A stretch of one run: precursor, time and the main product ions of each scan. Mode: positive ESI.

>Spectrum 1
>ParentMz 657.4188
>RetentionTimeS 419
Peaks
[81.068,6]
[102.067,7]
[117.067,5]
[147.116,6]
[165.096,4]
[199.131,15]
[290.692,4]
[336.291,6]
[503.287,10]
[519.274,5]
[525.294,5]
[654.353,6]
[655.349,4]
[657.418,100]
END

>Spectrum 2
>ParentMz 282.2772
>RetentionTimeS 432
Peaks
[86.093,8]
[97.095,8]
[99.044,8]
[105.059,9]
[107.083,19]
[125.093,12]
[128.102,7]
[133.084,12]
[152.058,7]
[242.257,7]
[242.297,8]
[247.235,20]
[265.255,9]
[282.275,100]
END

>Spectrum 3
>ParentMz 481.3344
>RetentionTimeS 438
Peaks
[81.068,4]
[89.057,25]
[97.059,3]
[124.080,4]
[133.085,20]
[171.137,6]
[177.109,13]
[178.117,4]
[283.263,100]
[284.262,17]
[467.029,5]
[478.803,4]
[478.831,3]
[479.337,5]
END

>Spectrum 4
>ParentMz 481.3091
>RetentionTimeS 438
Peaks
[89.058,20]
[124.083,3]
[133.085,13]
[155.098,3]
[171.139,5]
[177.111,12]
[221.133,5]
[239.235,5]
[283.261,100]
[284.265,24]
[300.719,5]
[327.290,5]
[479.334,12]
[481.309,96]
END

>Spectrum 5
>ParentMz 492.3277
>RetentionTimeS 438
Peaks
[89.058,8]
[123.114,8]
[133.086,8]
[144.077,9]
[166.093,7]
[189.102,7]
[221.135,7]
[239.238,17]
[247.201,6]
[283.262,100]
[284.269,16]
[339.256,7]
[465.390,10]
[471.337,6]
END

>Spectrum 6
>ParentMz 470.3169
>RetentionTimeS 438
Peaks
[85.102,7]
[89.058,6]
[95.084,5]
[97.102,4]
[131.064,4]
[133.086,6]
[166.094,6]
[172.112,4]
[188.107,5]
[283.261,100]
[284.266,20]
[413.334,5]
[453.663,4]
[470.318,26]
END

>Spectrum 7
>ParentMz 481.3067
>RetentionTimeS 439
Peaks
[89.058,15]
[109.102,4]
[131.073,4]
[133.087,5]
[177.109,12]
[277.199,4]
[283.263,91]
[284.265,9]
[309.177,3]
[481.304,100]
END

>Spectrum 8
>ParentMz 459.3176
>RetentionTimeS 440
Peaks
[80.947,13]
[89.058,18]
[133.085,25]
[134.086,10]
[146.094,8]
[155.094,9]
[171.134,13]
[221.134,11]
[239.233,8]
[253.221,8]
[283.262,100]
[284.265,17]
[310.308,10]
[353.302,8]
END

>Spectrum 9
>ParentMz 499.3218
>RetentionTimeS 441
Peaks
[79.020,6]
[81.068,9]
[133.084,5]
[164.155,6]
[178.173,6]
[217.096,5]
[261.220,9]
[261.261,5]
[381.300,20]
[382.309,5]
[422.305,5]
[439.354,5]
[441.320,5]
[499.324,100]
END

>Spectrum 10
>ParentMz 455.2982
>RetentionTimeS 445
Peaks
[100.985,7]
[113.138,7]
[116.996,9]
[121.101,10]
[149.135,12]
[179.946,6]
[205.162,7]
[217.195,8]
[237.194,7]
[307.263,20]
[394.355,7]
[413.203,8]
[453.185,13]
[455.297,100]
END

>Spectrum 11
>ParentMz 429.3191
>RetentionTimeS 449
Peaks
[81.072,10]
[85.096,9]
[163.139,10]
[165.088,21]
[165.159,14]
[175.145,24]
[179.128,10]
[207.181,11]
[267.210,12]
[283.263,90]
[309.271,13]
[336.309,11]
[374.251,11]
[429.325,100]
END

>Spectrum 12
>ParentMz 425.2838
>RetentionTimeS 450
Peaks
[123.111,6]
[133.095,8]
[139.149,9]
[161.119,9]
[165.087,5]
[178.165,7]
[191.170,7]
[217.194,5]
[234.173,6]
[245.149,8]
[245.189,7]
[283.257,7]
[409.339,5]
[425.286,100]
END

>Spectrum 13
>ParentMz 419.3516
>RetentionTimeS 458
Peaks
[85.098,8]
[136.050,7]
[137.057,87]
[161.057,10]
[163.075,16]
[177.090,100]
[191.105,19]
[223.094,8]
[400.329,21]
[401.347,14]
[403.362,7]
[417.263,10]
[417.294,7]
[419.350,20]
END

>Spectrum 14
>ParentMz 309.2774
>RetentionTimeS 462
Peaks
[81.070,8]
[83.082,9]
[85.100,8]
[95.082,7]
[97.064,9]
[124.081,7]
[231.121,8]
[232.880,8]
[240.908,6]
[268.295,10]
[270.273,8]
[309.276,100]
END

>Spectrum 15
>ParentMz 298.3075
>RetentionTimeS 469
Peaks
[84.080,7]
[141.167,3]
[192.124,3]
[256.262,100]
[257.266,23]
[298.310,26]
END

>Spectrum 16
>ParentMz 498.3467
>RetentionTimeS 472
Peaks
[89.061,17]
[97.100,7]
[124.078,10]
[133.087,19]
[177.110,17]
[215.055,5]
[247.243,6]
[311.295,100]
[312.299,16]
[313.301,5]
[495.316,47]
[495.824,40]
[496.326,18]
[498.349,39]
END

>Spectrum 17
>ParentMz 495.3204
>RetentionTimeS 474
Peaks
[89.058,16]
[100.081,11]
[143.103,11]
[155.100,10]
[169.046,9]
[177.115,11]
[177.129,16]
[224.205,10]
[253.730,10]
[311.295,76]
[312.290,17]
[447.252,10]
[493.345,13]
[495.325,100]
END

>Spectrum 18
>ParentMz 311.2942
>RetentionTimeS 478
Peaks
[83.053,2]
[85.101,2]
[95.080,1]
[97.015,2]
[97.101,2]
[111.042,2]
[117.067,2]
[124.906,1]
[137.130,1]
[171.118,2]
[173.126,2]
[247.233,1]
[309.277,1]
[311.291,100]
END

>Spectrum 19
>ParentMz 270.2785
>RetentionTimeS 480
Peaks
[187.114,2]
[193.081,2]
[204.968,4]
[236.154,3]
[241.192,2]
[270.276,100]
END

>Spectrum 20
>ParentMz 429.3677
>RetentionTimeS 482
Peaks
[133.099,6]
[135.069,6]
[137.061,7]
[137.089,6]
[164.101,6]
[165.090,100]
[179.122,7]
[191.104,6]
[199.143,7]
[206.160,6]
[311.294,22]
[352.305,6]
[409.354,8]
[427.301,18]
END

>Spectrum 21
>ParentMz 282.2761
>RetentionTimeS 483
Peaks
[81.068,4]
[83.083,3]
[97.096,4]
[99.100,3]
[101.078,3]
[111.911,4]
[123.114,4]
[138.127,7]
[152.139,2]
[163.149,5]
[185.152,2]
[221.109,3]
[229.189,3]
[282.277,100]
END

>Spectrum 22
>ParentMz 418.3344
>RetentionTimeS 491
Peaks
[150.065,6]
[151.095,3]
[177.089,32]
[227.199,5]
[311.294,100]
[312.300,14]
END

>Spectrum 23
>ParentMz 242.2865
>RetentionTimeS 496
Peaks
[85.098,100]
[91.063,64]
[135.080,67]
[155.082,52]
[225.036,73]
END

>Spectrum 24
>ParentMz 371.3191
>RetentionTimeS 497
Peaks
[101.058,63]
[111.042,37]
[129.053,100]
[147.061,29]
[157.107,8]
[211.173,8]
[241.179,28]
[259.182,6]
[285.001,6]
[285.956,7]
[352.359,22]
[355.079,8]
[355.312,7]
[369.307,6]
END

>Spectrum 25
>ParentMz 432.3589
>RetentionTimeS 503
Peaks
[81.068,5]
[98.983,31]
[135.078,9]
[149.060,5]
[151.072,14]
[152.082,6]
[163.113,11]
[164.082,30]
[177.099,6]
[189.090,8]
[191.106,100]
[192.109,11]
[414.344,7]
[432.357,57]
END

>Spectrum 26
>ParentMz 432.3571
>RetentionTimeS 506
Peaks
[98.983,38]
[151.075,17]
[163.077,9]
[164.082,33]
[167.070,9]
[175.074,10]
[176.081,7]
[189.088,13]
[190.091,10]
[191.105,100]
[192.107,20]
[203.105,13]
[414.343,8]
[432.359,88]
END

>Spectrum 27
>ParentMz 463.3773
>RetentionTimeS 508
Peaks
[83.085,10]
[97.100,11]
[127.077,10]
[133.100,11]
[139.075,38]
[223.061,8]
[249.149,11]
[311.294,100]
[312.302,12]
[319.305,13]
[347.329,9]
[445.364,34]
[446.376,9]
[463.374,75]
END

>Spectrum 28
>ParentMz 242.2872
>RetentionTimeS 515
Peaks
[85.101,100]
[161.129,29]
[205.189,33]
[214.142,27]
[219.873,27]
[225.110,27]
END

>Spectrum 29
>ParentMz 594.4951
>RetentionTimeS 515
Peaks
[89.058,5]
[133.090,7]
[231.204,6]
[310.310,9]
[312.298,7]
[339.324,100]
[340.327,22]
[341.339,6]
[577.471,19]
[578.471,9]
[591.407,7]
[591.433,7]
[592.429,12]
[594.490,15]
END

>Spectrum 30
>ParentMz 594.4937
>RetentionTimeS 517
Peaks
[89.061,5]
[133.084,3]
[175.132,4]
[339.325,100]
[340.330,31]
[491.256,3]
[577.468,6]
[578.455,4]
[594.498,11]
END

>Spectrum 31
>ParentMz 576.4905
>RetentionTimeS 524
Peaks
[143.103,19]
[171.137,43]
[175.019,9]
[195.156,12]
[199.167,34]
[227.201,19]
[255.232,100]
[265.252,9]
[283.263,32]
[519.433,9]
[557.457,15]
[561.511,9]
[573.347,10]
[574.360,23]
END

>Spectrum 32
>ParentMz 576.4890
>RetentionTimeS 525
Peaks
[89.059,13]
[143.111,14]
[171.138,11]
[175.131,13]
[247.217,11]
[255.237,23]
[283.265,62]
[293.247,14]
[315.300,12]
[557.458,20]
[558.460,16]
[559.485,27]
[561.454,13]
[576.485,100]
END

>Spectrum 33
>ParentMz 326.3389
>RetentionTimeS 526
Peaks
[125.841,6]
[282.269,3]
[283.310,4]
[310.305,4]
[326.340,100]
END

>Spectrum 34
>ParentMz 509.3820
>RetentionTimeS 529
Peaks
[87.044,7]
[98.978,9]
[177.111,6]
[187.114,6]
[197.081,6]
[227.208,10]
[228.200,6]
[342.315,6]
[381.279,6]
[382.322,7]
[465.386,7]
[477.315,7]
[507.319,9]
[509.379,100]
END

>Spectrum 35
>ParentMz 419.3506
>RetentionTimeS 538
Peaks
[125.093,6]
[151.074,6]
[153.051,100]
[179.066,6]
[203.138,9]
[227.194,11]
[239.150,7]
[245.216,6]
[311.288,7]
[334.179,12]
[343.233,7]
[353.212,9]
[394.032,11]
[419.348,53]
END

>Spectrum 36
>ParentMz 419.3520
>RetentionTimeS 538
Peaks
[89.061,13]
[95.082,8]
[98.984,11]
[153.051,100]
[154.058,10]
[167.063,11]
[178.093,10]
[191.178,13]
[193.193,8]
[211.147,11]
[246.156,9]
[249.245,9]
[417.323,14]
[417.376,15]
END

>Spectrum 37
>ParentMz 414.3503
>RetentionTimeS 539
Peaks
[119.082,26]
[125.138,10]
[137.125,9]
[150.068,13]
[151.074,100]
[173.134,13]
[177.088,19]
[191.103,10]
[204.129,9]
[205.116,15]
[273.249,9]
[412.377,17]
[412.416,9]
[414.352,46]
END

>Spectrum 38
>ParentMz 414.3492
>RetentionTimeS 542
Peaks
[123.120,10]
[150.064,11]
[151.074,100]
[151.144,10]
[152.080,11]
[158.828,14]
[163.108,16]
[167.093,11]
[176.085,13]
[177.086,15]
[191.108,34]
[412.298,16]
[412.369,31]
[414.346,72]
END

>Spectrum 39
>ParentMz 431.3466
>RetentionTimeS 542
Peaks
[98.982,100]
[111.116,5]
[116.992,5]
[134.991,6]
[137.052,6]
[151.070,10]
[165.089,12]
[167.070,13]
[187.102,5]
[191.103,9]
[207.104,6]
[416.319,6]
[429.394,11]
[431.348,59]
END

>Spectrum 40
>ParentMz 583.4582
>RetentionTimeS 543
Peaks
[97.062,14]
[97.103,14]
[98.980,10]
[133.101,10]
[181.092,10]
[282.277,16]
[310.310,11]
[408.760,11]
[564.571,14]
[580.387,11]
[580.414,16]
[581.393,16]
[581.511,11]
[583.451,100]
END

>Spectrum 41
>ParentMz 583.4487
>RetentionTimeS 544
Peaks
[81.066,16]
[101.094,11]
[109.103,18]
[121.105,15]
[146.120,11]
[175.127,12]
[177.104,15]
[255.232,12]
[280.262,12]
[554.367,10]
[580.385,17]
[580.551,11]
[581.566,15]
[583.452,100]
END

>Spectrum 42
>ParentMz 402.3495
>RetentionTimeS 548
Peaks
[121.061,11]
[136.050,15]
[137.058,26]
[138.064,36]
[150.064,6]
[151.070,5]
[163.074,13]
[177.091,16]
[191.109,7]
[193.117,5]
[342.209,5]
[400.310,6]
[400.363,8]
[402.350,100]
END

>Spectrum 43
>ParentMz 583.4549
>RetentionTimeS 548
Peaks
[79.054,3]
[117.091,4]
[165.170,4]
[188.083,3]
[284.265,5]
[286.041,4]
[325.331,3]
[371.226,3]
[401.422,6]
[445.275,3]
[510.396,4]
[580.521,3]
[581.439,82]
[583.458,100]
END

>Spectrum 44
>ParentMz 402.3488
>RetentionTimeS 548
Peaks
[83.086,2]
[97.097,2]
[136.049,10]
[137.057,23]
[138.066,13]
[149.057,2]
[150.066,8]
[163.076,5]
[177.089,22]
[178.094,5]
[191.109,2]
[192.115,2]
[206.132,2]
[402.349,100]
END

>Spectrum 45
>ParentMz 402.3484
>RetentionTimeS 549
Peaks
[136.050,15]
[137.059,44]
[138.065,21]
[150.067,6]
[159.078,2]
[163.074,5]
[164.075,2]
[177.090,34]
[178.088,2]
[191.105,3]
[402.349,100]
END

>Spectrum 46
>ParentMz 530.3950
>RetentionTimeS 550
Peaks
[121.066,3]
[136.088,6]
[137.096,3]
[164.082,20]
[165.089,58]
[166.093,9]
[205.124,5]
[430.380,100]
[431.386,39]
[432.383,7]
[510.479,5]
END

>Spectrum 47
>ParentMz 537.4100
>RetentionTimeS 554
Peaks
[89.062,4]
[199.905,4]
[240.274,4]
[250.244,4]
[255.229,8]
[280.256,6]
[282.281,56]
[291.013,6]
[299.304,4]
[311.300,5]
[375.083,4]
[443.016,5]
[522.483,7]
[537.414,100]
END

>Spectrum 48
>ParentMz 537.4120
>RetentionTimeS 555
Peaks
[87.041,2]
[98.983,1]
[228.204,1]
[231.213,1]
[255.232,3]
[281.302,4]
[282.276,10]
[283.254,1]
[299.300,2]
[300.300,2]
[338.227,1]
[520.511,2]
[534.500,2]
[537.412,100]
END

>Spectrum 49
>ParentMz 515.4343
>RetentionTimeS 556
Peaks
[84.044,9]
[173.058,5]
[199.165,15]
[224.155,5]
[227.199,100]
[228.200,12]
[236.237,5]
[255.228,5]
[283.022,4]
[284.266,5]
[369.320,4]
[513.365,4]
[513.422,5]
[513.532,6]
END

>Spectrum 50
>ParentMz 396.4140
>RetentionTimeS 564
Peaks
[77.004,3]
[144.138,12]
[149.078,4]
[199.135,2]
[200.196,3]
[229.191,3]
[260.167,2]
[339.390,2]
[363.149,4]
[394.219,2]
[396.417,100]
END

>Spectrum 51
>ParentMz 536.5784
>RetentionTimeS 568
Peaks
[133.088,9]
[135.115,7]
[171.115,7]
[201.167,6]
[203.175,8]
[225.149,9]
[264.269,7]
[281.295,10]
[282.274,77]
[283.283,9]
[284.297,18]
[305.279,7]
[485.142,10]
[536.580,100]
END

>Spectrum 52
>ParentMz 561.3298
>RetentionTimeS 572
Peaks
[124.085,12]
[125.087,9]
[148.075,9]
[175.133,10]
[215.181,11]
[227.191,13]
[235.247,11]
[282.280,27]
[310.313,16]
[503.319,9]
[515.313,18]
[544.509,11]
[559.381,100]
[561.324,87]
END

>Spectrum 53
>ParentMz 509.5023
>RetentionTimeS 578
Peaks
[206.116,10]
[226.207,10]
[253.265,24]
[254.247,64]
[255.253,11]
[271.283,11]
[282.283,35]
[299.305,9]
[308.291,9]
[310.308,12]
[311.176,11]
[327.197,9]
[469.323,9]
[509.509,100]
END

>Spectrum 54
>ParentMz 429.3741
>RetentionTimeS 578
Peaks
[122.074,12]
[160.090,8]
[164.085,11]
[165.089,100]
[167.068,8]
[175.110,12]
[177.092,14]
[178.098,11]
[190.098,12]
[191.108,21]
[205.118,22]
[219.136,14]
[427.300,25]
[429.376,79]
END

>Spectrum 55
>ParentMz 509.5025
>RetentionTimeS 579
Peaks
[99.086,9]
[227.227,8]
[253.268,11]
[254.246,77]
[255.250,9]
[281.300,11]
[282.276,100]
[283.294,21]
[299.312,17]
[309.327,12]
[310.308,8]
[312.305,9]
[493.387,8]
[509.509,72]
END

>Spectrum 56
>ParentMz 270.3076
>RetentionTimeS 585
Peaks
[85.101,100]
[158.152,59]
[186.219,82]
[227.260,96]
[231.931,96]
END

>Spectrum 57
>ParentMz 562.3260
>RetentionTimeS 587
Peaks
[153.123,13]
[299.970,17]
[310.306,40]
[469.320,9]
[515.321,17]
[516.394,16]
[517.331,11]
[522.549,14]
[546.517,14]
[559.380,100]
[559.513,10]
[560.329,18]
[560.388,72]
[560.504,28]
END

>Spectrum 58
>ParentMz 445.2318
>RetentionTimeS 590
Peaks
[133.105,46]
[205.195,44]
[291.309,36]
[370.350,42]
[399.231,50]
[428.364,46]
[429.222,34]
[430.089,52]
[438.469,64]
[442.439,52]
[443.289,40]
[443.331,100]
END

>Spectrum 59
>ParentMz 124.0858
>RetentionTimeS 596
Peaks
[123.090,7]
[123.961,11]
[124.085,100]
END

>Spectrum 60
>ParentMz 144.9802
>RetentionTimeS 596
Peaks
[121.964,100]
[122.976,7]
[131.960,26]
[133.943,5]
[144.979,15]
END

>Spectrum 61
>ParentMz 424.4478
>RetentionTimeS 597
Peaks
[85.099,10]
[133.061,4]
[141.147,4]
[172.166,7]
[177.103,6]
[189.146,4]
[195.120,9]
[200.201,8]
[213.158,4]
[268.291,4]
[327.328,4]
[374.342,4]
[404.367,5]
[424.451,100]
END

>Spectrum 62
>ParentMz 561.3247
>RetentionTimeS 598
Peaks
[124.086,13]
[160.110,7]
[167.066,7]
[195.038,6]
[221.133,7]
[257.245,12]
[311.306,7]
[515.319,21]
[536.564,7]
[558.448,8]
[559.289,7]
[559.376,57]
[559.520,16]
[561.322,100]
END

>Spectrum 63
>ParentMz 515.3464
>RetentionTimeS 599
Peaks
[99.078,55]
[129.098,60]
[135.110,45]
[144.082,86]
[256.226,55]
[257.264,43]
[402.746,74]
[430.376,69]
[470.312,45]
[478.376,79]
[512.363,38]
[512.440,45]
[512.535,100]
[513.408,43]
END

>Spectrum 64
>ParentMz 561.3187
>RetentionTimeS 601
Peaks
[98.984,6]
[187.081,7]
[262.256,5]
[271.316,7]
[282.282,5]
[299.280,8]
[309.327,12]
[311.187,5]
[415.235,8]
[435.366,7]
[509.283,5]
[559.379,79]
[559.521,20]
[561.322,100]
END

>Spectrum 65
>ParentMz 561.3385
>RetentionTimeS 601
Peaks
[184.017,6]
[283.279,6]
[310.317,6]
[312.322,6]
[389.356,7]
[414.322,7]
[517.339,7]
[535.349,6]
[558.375,6]
[558.456,7]
[559.286,6]
[559.380,100]
[559.472,6]
[559.524,12]
END

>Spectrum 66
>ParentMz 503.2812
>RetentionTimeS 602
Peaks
[183.104,9]
[239.110,9]
[437.231,9]
[457.268,7]
[479.232,5]
[488.311,10]
[500.487,5]
[501.326,7]
[501.373,19]
[501.481,5]
[503.277,100]
END

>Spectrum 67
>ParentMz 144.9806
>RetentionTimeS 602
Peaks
[121.963,100]
[122.973,13]
[131.962,5]
[144.980,62]
END

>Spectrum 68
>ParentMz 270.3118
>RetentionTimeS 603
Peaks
[172.083,7]
[191.108,8]
[257.964,9]
[270.313,100]
END

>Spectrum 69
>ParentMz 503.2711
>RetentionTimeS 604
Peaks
[174.106,31]
[198.084,24]
[212.049,22]
[311.239,29]
[311.294,23]
[399.228,22]
[457.275,100]
[458.274,26]
[500.386,29]
[501.396,34]
[501.468,20]
END

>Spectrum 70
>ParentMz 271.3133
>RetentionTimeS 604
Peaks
[254.244,100]
END

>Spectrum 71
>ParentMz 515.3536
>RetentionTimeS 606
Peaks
[128.062,8]
[256.264,15]
[310.281,6]
[411.265,9]
[412.977,6]
[512.468,6]
[513.335,12]
[513.388,24]
[513.501,10]
[515.352,100]
END

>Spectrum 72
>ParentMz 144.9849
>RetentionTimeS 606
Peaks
[121.932,5]
[121.965,100]
[125.966,4]
[131.960,14]
END

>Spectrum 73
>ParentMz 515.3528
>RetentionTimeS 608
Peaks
[84.082,8]
[87.041,6]
[133.083,5]
[147.040,9]
[162.094,6]
[183.065,8]
[256.261,6]
[447.313,7]
[471.304,4]
[512.454,6]
[512.497,4]
[513.384,12]
[513.475,5]
[515.353,100]
END

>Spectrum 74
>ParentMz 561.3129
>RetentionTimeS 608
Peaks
[170.108,9]
[209.075,6]
[255.243,10]
[262.247,6]
[282.280,17]
[310.341,10]
[312.287,7]
[433.376,9]
[457.269,10]
[515.313,25]
[559.312,9]
[559.380,100]
[559.504,9]
END

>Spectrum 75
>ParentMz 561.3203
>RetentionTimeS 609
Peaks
[124.088,9]
[283.205,4]
[305.183,7]
[362.237,8]
[457.284,6]
[515.323,9]
[517.338,5]
[555.728,5]
[556.934,10]
[559.233,9]
[559.383,100]
[559.499,9]
[559.539,5]
[561.319,58]
END

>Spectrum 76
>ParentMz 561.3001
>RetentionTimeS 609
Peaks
[88.044,7]
[150.069,5]
[282.271,6]
[310.307,6]
[375.200,4]
[421.319,5]
[457.286,6]
[515.318,5]
[516.337,6]
[528.336,8]
[558.422,6]
[559.305,12]
[559.384,100]
[559.544,10]
END

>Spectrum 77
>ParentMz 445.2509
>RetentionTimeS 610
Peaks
[161.129,14]
[165.097,20]
[205.188,14]
[244.217,33]
[399.168,15]
[399.240,25]
[399.882,23]
[426.295,18]
[443.174,22]
[443.279,54]
[443.338,100]
END

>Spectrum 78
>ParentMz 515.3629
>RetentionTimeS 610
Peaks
[265.260,44]
[267.176,88]
[300.241,65]
[412.281,47]
[422.374,70]
[428.283,77]
[468.421,79]
[473.274,63]
[512.425,56]
[512.475,100]
[513.482,77]
END

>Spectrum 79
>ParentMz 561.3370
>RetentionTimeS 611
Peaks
[111.116,9]
[282.275,8]
[470.308,5]
[515.322,16]
[515.381,13]
[552.534,5]
[559.384,100]
[559.455,12]
[559.502,18]
END

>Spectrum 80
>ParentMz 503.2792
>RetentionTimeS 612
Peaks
[189.818,6]
[255.232,5]
[311.295,19]
[399.240,11]
[400.237,10]
[440.233,8]
[457.280,19]
[501.294,10]
[501.350,7]
[503.283,100]
END

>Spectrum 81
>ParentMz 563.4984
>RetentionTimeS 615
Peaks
[82.073,6]
[111.113,5]
[112.119,6]
[125.131,5]
[136.122,5]
[245.225,9]
[263.240,15]
[283.256,8]
[509.399,6]
[515.322,11]
[547.339,5]
[560.342,5]
[560.381,5]
[561.326,100]
END

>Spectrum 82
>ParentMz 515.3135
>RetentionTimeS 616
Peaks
[109.934,64]
[131.069,93]
[140.143,100]
[311.286,71]
[411.268,93]
END

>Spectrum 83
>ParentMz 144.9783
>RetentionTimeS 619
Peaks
[116.971,4]
[121.965,100]
[131.962,17]
[144.981,29]
END

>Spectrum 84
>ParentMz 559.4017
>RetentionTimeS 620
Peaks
[81.066,58]
[87.044,81]
[133.095,67]
[167.062,47]
[221.130,58]
[330.214,60]
[457.278,91]
[470.848,84]
[515.309,42]
[515.418,44]
[518.987,40]
[546.366,100]
[556.454,60]
[557.457,60]
END

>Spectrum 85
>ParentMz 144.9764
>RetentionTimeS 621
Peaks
[121.964,100]
[123.961,4]
[131.960,15]
[144.978,27]
END

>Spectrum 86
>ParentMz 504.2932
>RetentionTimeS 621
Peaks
[119.083,30]
[295.201,28]
[351.250,30]
[370.322,28]
[374.108,27]
[457.266,37]
[485.355,18]
[501.308,23]
[502.455,20]
[504.288,100]
END

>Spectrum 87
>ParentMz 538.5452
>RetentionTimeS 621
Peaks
[145.107,9]
[164.086,8]
[203.130,7]
[211.158,8]
[251.178,7]
[254.247,7]
[269.275,8]
[281.291,19]
[282.278,100]
[283.283,19]
[302.312,8]
[523.410,9]
[536.526,7]
[538.547,11]
END

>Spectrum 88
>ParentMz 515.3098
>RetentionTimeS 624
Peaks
[145.086,74]
[257.278,97]
[335.259,100]
[341.777,84]
[461.267,97]
[476.378,97]
[509.398,58]
END

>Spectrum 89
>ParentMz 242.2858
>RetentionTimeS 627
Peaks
[85.100,10]
[242.284,100]
END

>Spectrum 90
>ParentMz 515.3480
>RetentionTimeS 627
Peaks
[154.123,68]
[271.148,53]
[427.256,61]
[467.222,100]
[469.325,42]
[483.233,55]
[512.393,45]
[513.348,47]
[513.404,74]
END

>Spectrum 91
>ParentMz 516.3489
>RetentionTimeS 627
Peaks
[121.063,71]
[133.082,85]
[151.145,79]
[317.344,100]
[350.219,53]
[481.431,56]
[501.266,91]
[513.306,77]
[514.466,97]
END

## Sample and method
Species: Homo sapiens
Mass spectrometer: maXis impact HD
Run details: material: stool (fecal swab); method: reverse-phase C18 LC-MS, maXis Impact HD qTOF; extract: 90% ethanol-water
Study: American Gut Phase 1 - Metabolomics
Keywords: human, stool, fecal, metabolome
